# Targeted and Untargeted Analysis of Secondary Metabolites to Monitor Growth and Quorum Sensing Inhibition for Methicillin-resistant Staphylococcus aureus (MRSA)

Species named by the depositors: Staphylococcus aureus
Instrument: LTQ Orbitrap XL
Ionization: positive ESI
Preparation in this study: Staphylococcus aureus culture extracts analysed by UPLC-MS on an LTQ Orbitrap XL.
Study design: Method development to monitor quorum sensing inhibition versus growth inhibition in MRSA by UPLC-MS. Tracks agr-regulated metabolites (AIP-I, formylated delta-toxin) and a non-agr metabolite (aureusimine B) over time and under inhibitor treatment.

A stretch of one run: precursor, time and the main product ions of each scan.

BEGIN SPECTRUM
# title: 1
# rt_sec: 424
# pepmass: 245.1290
│ Mass │ intensity │
│ 119.9450 │ 84 │
│ 171.0109 │ 48 │
│ 181.1242 │ 24 │
│ 199.0425 │ 20 │
│ 213.0665 │ 51 │
│ 216.0709 │ 15 │
│ 217.1111 │ 79 │
│ 226.0475 │ 100 │
│ 227.0176 │ 85 │
│ 228.0062 │ 16 │
END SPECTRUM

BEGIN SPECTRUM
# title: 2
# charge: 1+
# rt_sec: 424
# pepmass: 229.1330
│ Mass │ intensity │
│ 154.9662 │ 30 │
│ 175.0402 │ 13 │
│ 182.9746 │ 70 │
│ 193.0862 │ 21 │
│ 194.1521 │ 16 │
│ 197.0686 │ 30 │
│ 201.0016 │ 34 │
│ 210.2363 │ 31 │
│ 210.9767 │ 100 │
│ 212.0473 │ 32 │
END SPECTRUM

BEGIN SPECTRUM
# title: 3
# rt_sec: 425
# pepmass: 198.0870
│ Mass │ intensity │
│ 69.9288 │ 15 │
│ 71.9653 │ 15 │
│ 151.9942 │ 21 │
│ 165.0218 │ 12 │
│ 166.0341 │ 19 │
│ 169.0597 │ 100 │
│ 170.1083 │ 23 │
│ 178.9953 │ 25 │
│ 179.9650 │ 66 │
│ 180.9523 │ 18 │
END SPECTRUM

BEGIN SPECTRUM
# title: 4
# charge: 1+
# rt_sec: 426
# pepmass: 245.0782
│ Mass │ intensity │
│ 119.9637 │ 72 │
│ 171.0304 │ 35 │
│ 180.9786 │ 23 │
│ 199.0581 │ 14 │
│ 201.0723 │ 12 │
│ 211.9218 │ 12 │
│ 213.0349 │ 41 │
│ 217.1328 │ 71 │
│ 226.0488 │ 100 │
│ 227.0990 │ 72 │
END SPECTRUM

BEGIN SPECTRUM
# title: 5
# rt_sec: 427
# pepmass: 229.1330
│ Mass │ intensity │
│ 154.9176 │ 35 │
│ 175.0417 │ 23 │
│ 182.9821 │ 91 │
│ 192.9670 │ 25 │
│ 194.1540 │ 28 │
│ 197.0071 │ 38 │
│ 200.9621 │ 38 │
│ 210.2463 │ 47 │
│ 211.0986 │ 100 │
│ 212.1534 │ 38 │
END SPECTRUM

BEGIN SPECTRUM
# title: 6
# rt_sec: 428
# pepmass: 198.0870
│ Mass │ intensity │
│ 71.9887 │ 18 │
│ 123.9855 │ 14 │
│ 141.0143 │ 15 │
│ 152.0329 │ 23 │
│ 165.9825 │ 17 │
│ 168.9854 │ 100 │
│ 170.0942 │ 24 │
│ 179.0055 │ 24 │
│ 179.9921 │ 67 │
│ 181.0309 │ 17 │
END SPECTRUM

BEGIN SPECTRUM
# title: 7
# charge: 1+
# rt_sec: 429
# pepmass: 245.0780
│ Mass │ intensity │
│ 119.9984 │ 81 │
│ 170.9832 │ 63 │
│ 181.0860 │ 20 │
│ 184.9258 │ 14 │
│ 199.0800 │ 15 │
│ 211.8136 │ 14 │
│ 212.9761 │ 65 │
│ 217.1643 │ 100 │
│ 226.0794 │ 97 │
│ 227.0814 │ 81 │
END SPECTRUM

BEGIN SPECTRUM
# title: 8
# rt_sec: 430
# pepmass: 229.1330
│ Mass │ intensity │
│ 154.9640 │ 26 │
│ 175.0722 │ 13 │
│ 176.1705 │ 13 │
│ 182.9811 │ 91 │
│ 193.0342 │ 22 │
│ 194.1331 │ 18 │
│ 197.0743 │ 46 │
│ 201.1159 │ 32 │
│ 211.0551 │ 100 │
│ 212.1256 │ 40 │
END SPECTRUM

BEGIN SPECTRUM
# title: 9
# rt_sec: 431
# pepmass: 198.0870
│ Mass │ intensity │
│ 69.8804 │ 13 │
│ 71.8905 │ 16 │
│ 141.0162 │ 20 │
│ 151.9839 │ 20 │
│ 165.9288 │ 19 │
│ 168.9955 │ 100 │
│ 170.0884 │ 21 │
│ 178.9701 │ 23 │
│ 179.9475 │ 67 │
│ 180.9763 │ 19 │
END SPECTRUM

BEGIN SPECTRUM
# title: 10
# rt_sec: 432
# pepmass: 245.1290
│ Mass │ intensity │
│ 119.9796 │ 89 │
│ 170.9503 │ 50 │
│ 180.9887 │ 18 │
│ 199.0087 │ 24 │
│ 212.2351 │ 14 │
│ 213.0113 │ 53 │
│ 216.9308 │ 92 │
│ 226.1404 │ 100 │
│ 227.0564 │ 100 │
│ 228.0177 │ 23 │
END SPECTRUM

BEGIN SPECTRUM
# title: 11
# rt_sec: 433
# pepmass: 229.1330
│ Mass │ intensity │
│ 154.9825 │ 31 │
│ 180.9947 │ 13 │
│ 183.0527 │ 92 │
│ 193.0296 │ 16 │
│ 194.0942 │ 29 │
│ 197.0075 │ 39 │
│ 200.9017 │ 53 │
│ 210.2175 │ 36 │
│ 211.0417 │ 100 │
│ 211.9874 │ 52 │
END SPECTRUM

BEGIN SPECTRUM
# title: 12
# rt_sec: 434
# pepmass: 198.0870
│ Mass │ intensity │
│ 71.9678 │ 20 │
│ 140.9618 │ 21 │
│ 151.9725 │ 21 │
│ 164.9783 │ 12 │
│ 166.0332 │ 17 │
│ 169.0298 │ 100 │
│ 170.1501 │ 22 │
│ 179.1384 │ 31 │
│ 180.0789 │ 58 │
│ 181.0776 │ 21 │
END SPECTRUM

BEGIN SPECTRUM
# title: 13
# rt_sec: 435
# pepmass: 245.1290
│ Mass │ intensity │
│ 119.9009 │ 82 │
│ 170.9650 │ 51 │
│ 181.1310 │ 15 │
│ 185.0357 │ 16 │
│ 199.0293 │ 14 │
│ 213.1152 │ 56 │
│ 216.9303 │ 100 │
│ 226.1820 │ 88 │
│ 227.1941 │ 92 │
│ 228.0270 │ 12 │
END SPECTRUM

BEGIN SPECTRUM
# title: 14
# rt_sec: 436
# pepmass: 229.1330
│ Mass │ intensity │
│ 155.0209 │ 22 │
│ 175.0646 │ 16 │
│ 176.0388 │ 12 │
│ 183.0482 │ 75 │
│ 193.1365 │ 28 │
│ 197.0178 │ 37 │
│ 200.8884 │ 35 │
│ 210.1165 │ 35 │
│ 211.0691 │ 100 │
│ 212.0128 │ 40 │
END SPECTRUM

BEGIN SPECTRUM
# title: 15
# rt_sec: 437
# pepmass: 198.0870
│ Mass │ intensity │
│ 69.9220 │ 15 │
│ 123.9685 │ 15 │
│ 141.0275 │ 25 │
│ 152.0415 │ 26 │
│ 166.0185 │ 19 │
│ 168.9857 │ 100 │
│ 170.0004 │ 34 │
│ 178.9884 │ 25 │
│ 179.9876 │ 76 │
│ 181.0296 │ 18 │
END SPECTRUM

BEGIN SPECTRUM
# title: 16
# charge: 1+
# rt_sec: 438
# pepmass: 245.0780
│ Mass │ intensity │
│ 120.0258 │ 74 │
│ 170.8531 │ 29 │
│ 181.1029 │ 16 │
│ 191.9507 │ 17 │
│ 199.1179 │ 23 │
│ 213.0978 │ 29 │
│ 217.0651 │ 100 │
│ 226.0599 │ 98 │
│ 227.0330 │ 88 │
│ 228.1819 │ 12 │
END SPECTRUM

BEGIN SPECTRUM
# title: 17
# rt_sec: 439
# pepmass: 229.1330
│ Mass │ intensity │
│ 154.9357 │ 21 │
│ 175.0606 │ 12 │
│ 180.9228 │ 10 │
│ 182.9244 │ 82 │
│ 193.0501 │ 22 │
│ 194.1097 │ 17 │
│ 197.0005 │ 35 │
│ 201.0755 │ 26 │
│ 211.0129 │ 100 │
│ 211.9723 │ 32 │
END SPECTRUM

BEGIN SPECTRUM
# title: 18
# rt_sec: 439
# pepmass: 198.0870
│ Mass │ intensity │
│ 71.9081 │ 14 │
│ 140.9839 │ 18 │
│ 151.9896 │ 14 │
│ 164.9613 │ 12 │
│ 166.0499 │ 25 │
│ 169.0872 │ 100 │
│ 170.0901 │ 17 │
│ 179.0972 │ 28 │
│ 180.0445 │ 66 │
│ 180.9748 │ 19 │
END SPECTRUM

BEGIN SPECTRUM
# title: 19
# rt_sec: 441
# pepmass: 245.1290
│ Mass │ intensity │
│ 119.9994 │ 57 │
│ 170.9980 │ 38 │
│ 181.1258 │ 21 │
│ 199.0228 │ 15 │
│ 201.0601 │ 15 │
│ 212.1342 │ 13 │
│ 213.0716 │ 48 │
│ 217.0148 │ 63 │
│ 226.2322 │ 100 │
│ 227.0615 │ 72 │
END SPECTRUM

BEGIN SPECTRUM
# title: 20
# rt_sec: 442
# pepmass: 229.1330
│ Mass │ intensity │
│ 154.8261 │ 38 │
│ 176.0811 │ 14 │
│ 181.0947 │ 16 │
│ 183.1059 │ 87 │
│ 193.0782 │ 17 │
│ 194.1659 │ 22 │
│ 196.9699 │ 58 │
│ 201.0918 │ 38 │
│ 211.0791 │ 100 │
│ 212.0413 │ 47 │
END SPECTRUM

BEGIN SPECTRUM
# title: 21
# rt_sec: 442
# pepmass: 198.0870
│ Mass │ intensity │
│ 71.9386 │ 15 │
│ 140.9510 │ 17 │
│ 151.9858 │ 21 │
│ 165.1952 │ 13 │
│ 166.0515 │ 17 │
│ 168.9377 │ 100 │
│ 170.0509 │ 29 │
│ 179.0848 │ 27 │
│ 179.9482 │ 74 │
│ 180.9966 │ 22 │
END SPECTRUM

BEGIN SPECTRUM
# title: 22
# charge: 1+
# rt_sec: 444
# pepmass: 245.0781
│ Mass │ intensity │
│ 119.9924 │ 68 │
│ 171.0255 │ 39 │
│ 181.0036 │ 25 │
│ 199.1031 │ 21 │
│ 213.0736 │ 48 │
│ 216.0813 │ 13 │
│ 217.1709 │ 74 │
│ 226.0471 │ 99 │
│ 227.0499 │ 100 │
│ 228.1072 │ 15 │
END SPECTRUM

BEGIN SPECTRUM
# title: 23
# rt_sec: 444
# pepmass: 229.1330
│ Mass │ intensity │
│ 154.9657 │ 32 │
│ 181.0186 │ 18 │
│ 183.0038 │ 87 │
│ 193.2478 │ 17 │
│ 194.1536 │ 16 │
│ 196.9438 │ 41 │
│ 201.0231 │ 34 │
│ 210.1971 │ 24 │
│ 211.0621 │ 100 │
│ 212.1220 │ 33 │
END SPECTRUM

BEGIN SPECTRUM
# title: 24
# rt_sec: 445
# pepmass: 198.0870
│ Mass │ intensity │
│ 71.9100 │ 15 │
│ 140.9911 │ 21 │
│ 152.0265 │ 24 │
│ 165.0354 │ 11 │
│ 165.9953 │ 16 │
│ 169.0312 │ 100 │
│ 170.1309 │ 31 │
│ 179.1257 │ 30 │
│ 180.0065 │ 64 │
│ 181.0312 │ 22 │
END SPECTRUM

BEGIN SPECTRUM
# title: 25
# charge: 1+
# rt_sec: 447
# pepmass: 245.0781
│ Mass │ intensity │
│ 119.9446 │ 75 │
│ 170.8678 │ 39 │
│ 181.0430 │ 25 │
│ 183.0366 │ 11 │
│ 198.9608 │ 16 │
│ 199.9246 │ 11 │
│ 213.0922 │ 59 │
│ 217.1363 │ 77 │
│ 226.1294 │ 89 │
│ 227.0593 │ 100 │
END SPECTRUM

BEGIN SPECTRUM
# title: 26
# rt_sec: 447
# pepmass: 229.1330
│ Mass │ intensity │
│ 154.9287 │ 29 │
│ 175.1044 │ 13 │
│ 181.1781 │ 14 │
│ 183.0155 │ 98 │
│ 193.0722 │ 31 │
│ 197.0733 │ 31 │
│ 200.9471 │ 43 │
│ 210.1988 │ 41 │
│ 211.0083 │ 100 │
│ 212.0864 │ 43 │
END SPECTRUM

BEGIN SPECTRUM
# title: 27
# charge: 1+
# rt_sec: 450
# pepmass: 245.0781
│ Mass │ intensity │
│ 119.9806 │ 71 │
│ 170.9972 │ 61 │
│ 181.0401 │ 25 │
│ 184.9674 │ 13 │
│ 191.9129 │ 13 │
│ 199.0855 │ 23 │
│ 212.9750 │ 57 │
│ 217.0730 │ 91 │
│ 226.1218 │ 86 │
│ 227.0985 │ 100 │
END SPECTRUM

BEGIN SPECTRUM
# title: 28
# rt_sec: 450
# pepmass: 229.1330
│ Mass │ intensity │
│ 154.8849 │ 24 │
│ 180.9783 │ 16 │
│ 182.9932 │ 84 │
│ 193.0897 │ 20 │
│ 194.1279 │ 19 │
│ 196.9439 │ 46 │
│ 201.0155 │ 34 │
│ 210.0990 │ 24 │
│ 211.0576 │ 100 │
│ 212.0578 │ 41 │
END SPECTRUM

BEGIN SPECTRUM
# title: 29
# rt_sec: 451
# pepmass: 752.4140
│ Mass │ intensity │
│ 474.2087 │ 25 │
│ 621.6686 │ 27 │
│ 692.3163 │ 37 │
│ 694.4891 │ 35 │
│ 712.7169 │ 38 │
│ 716.4143 │ 25 │
│ 720.0352 │ 100 │
│ 721.2497 │ 31 │
│ 729.0222 │ 29 │
│ 734.4619 │ 25 │
END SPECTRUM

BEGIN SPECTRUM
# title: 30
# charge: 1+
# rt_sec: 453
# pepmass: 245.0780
│ Mass │ intensity │
│ 119.9128 │ 53 │
│ 171.0359 │ 37 │
│ 181.1444 │ 20 │
│ 185.0542 │ 9 │
│ 212.0076 │ 10 │
│ 213.0968 │ 49 │
│ 217.2211 │ 57 │
│ 226.0289 │ 100 │
│ 227.0711 │ 64 │
│ 228.1121 │ 13 │
END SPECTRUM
